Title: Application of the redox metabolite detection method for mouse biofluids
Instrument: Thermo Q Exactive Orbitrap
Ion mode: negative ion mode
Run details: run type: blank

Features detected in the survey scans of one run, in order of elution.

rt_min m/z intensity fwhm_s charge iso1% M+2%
1.14 112.040 1.4e4 11 - - -
1.14 130.993 1.4e4 20 - - -
1.14 88.049 1.3e4 14 - - -
1.16 372.067 2.2e4 9 - - -
1.16 167.108 1.9e4 8 - - -
1.16 234.150 1.9e4 5 - - -
1.16 96.970 1.8e4 12 - - -
1.16 292.192 1.8e4 11 - - -
1.16 321.174 1.6e4 11 - - -
1.16 172.970 1.3e4 9 - - -
1.16 303.200 1.2e4 5 - - -
1.16 247.170 1.2e4 6 - - -
1.16 226.189 1.2e4 6 - - -
1.18 259.955 1.3e4 15 - - -
1.19 96.009 2.3e4 41 - - -
1.19 94.977 2.2e4 8 - - -
1.19 138.942 2.1e4 38 - - -
1.19 116.072 1.7e4 36 - - -
1.19 403.265 1.3e4 6 - - -
1.21 121.041 2.3e4 54 - - -
1.21 265.163 2.0e4 5 - - -
1.21 212.075 1.7e4 17 - - -
1.21 115.004 1.6e4 9 - - -
1.21 222.915 1.6e4 8 - - -
1.21 74.025 1.4e4 26 - - -
1.21 130.087 1.3e4 11 - - -
1.21 431.031 1.3e4 5 - - -
1.21 120.996 1.3e4 6 - - -
1.24 166.015 2.0e4 8 - - -
1.24 127.004 2.0e4 15 - - -
1.24 191.129 1.9e4 17 - - -
1.24 183.139 1.8e4 14 - - -
1.24 221.118 1.8e4 18 - - -
1.24 113.036 1.4e4 15 - - -
1.24 235.134 1.4e4 8 - - -
1.24 80.012 1.3e4 14 - - -
1.26 236.105 2.3e4 11 - - -
1.26 223.076 1.7e4 8 - - -
1.26 179.071 1.5e4 15 - - -
1.26 211.145 1.4e4 12 - - -
1.26 224.028 1.3e4 15 - - -
1.29 85.004 1.9e4 12 - - -
1.29 138.942 1.8e4 8 - - -
1.29 126.092 1.8e4 26 - - -
1.29 173.046 1.8e4 12 - - -
1.29 400.869 1.7e4 6 - - -
1.29 197.082 1.6e4 9 - - -
1.29 327.190 1.4e4 18 - - -
1.31 144.976 1.7e4 6 - - -
1.31 201.077 1.7e4 12 - - -
1.31 315.058 1.5e4 15 - - -
1.31 166.958 1.3e4 8 - - -
1.31 145.014 1.3e4 6 - - -
1.31 267.160 1.2e4 6 - - -
1.34 113.097 2.2e4 69 - - -
1.34 197.097 1.8e4 17 - - -
1.34 86.025 1.6e4 9 - - -
1.34 151.051 1.5e4 23 - - -
1.34 130.051 1.4e4 8 - - -
1.34 336.869 1.3e4 12 - - -
1.34 307.195 1.2e4 3 - - -
1.36 97.030 1.7e4 9 - - -
1.36 102.064 1.6e4 15 - - -
1.36 299.913 1.3e4 14 - - -
1.39 121.066 1.9e4 39 - - -
1.39 120.996 1.8e4 11 - - -
1.39 180.989 1.5e4 17 - - -
1.39 172.970 1.3e4 11 - - -
1.39 299.149 1.2e4 12 - - -
1.41 123.056 2.4e4 11 - - -
1.41 139.076 2.2e4 51 - - -
1.41 225.150 1.7e4 9 - - -
1.41 292.192 1.2e4 8 - - -
1.41 94.030 1.2e4 9 - - -
1.41 226.181 1.2e4 5 - - -
1.44 206.047 1.7e4 9 - - -
1.44 223.076 1.5e4 12 - - -
1.44 321.895 1.2e4 9 - - -
1.44 255.160 1.2e4 5 - - -
1.46 115.004 2.8e4 20 - - -
1.46 293.143 2.3e4 5 - - -
1.46 194.940 2.1e4 8 - - -
1.46 139.040 1.4e4 12 - - -
1.49 232.925 1.6e4 3 - - -
1.49 143.035 1.6e4 6 - - -
1.49 295.228 1.4e4 6 - - -
1.49 213.113 1.3e4 12 - - -
1.49 279.907 1.3e4 11 - - -
1.51 123.009 1.9e4 56 - - -
1.51 188.093 1.6e4 8 - - -
1.51 85.004 1.4e4 12 - - -
1.51 118.992 1.2e4 6 - - -
1.51 214.189 1.1e4 11 - - -
1.54 247.170 1.9e4 12 - - -
1.54 125.036 1.3e4 9 - - -
1.56 138.056 1.8e4 17 - - -
1.56 275.169 1.8e4 9 - - -
1.56 113.036 1.7e4 11 - - -
1.56 108.045 1.6e4 6 - - -
1.56 127.004 1.5e4 14 - - -
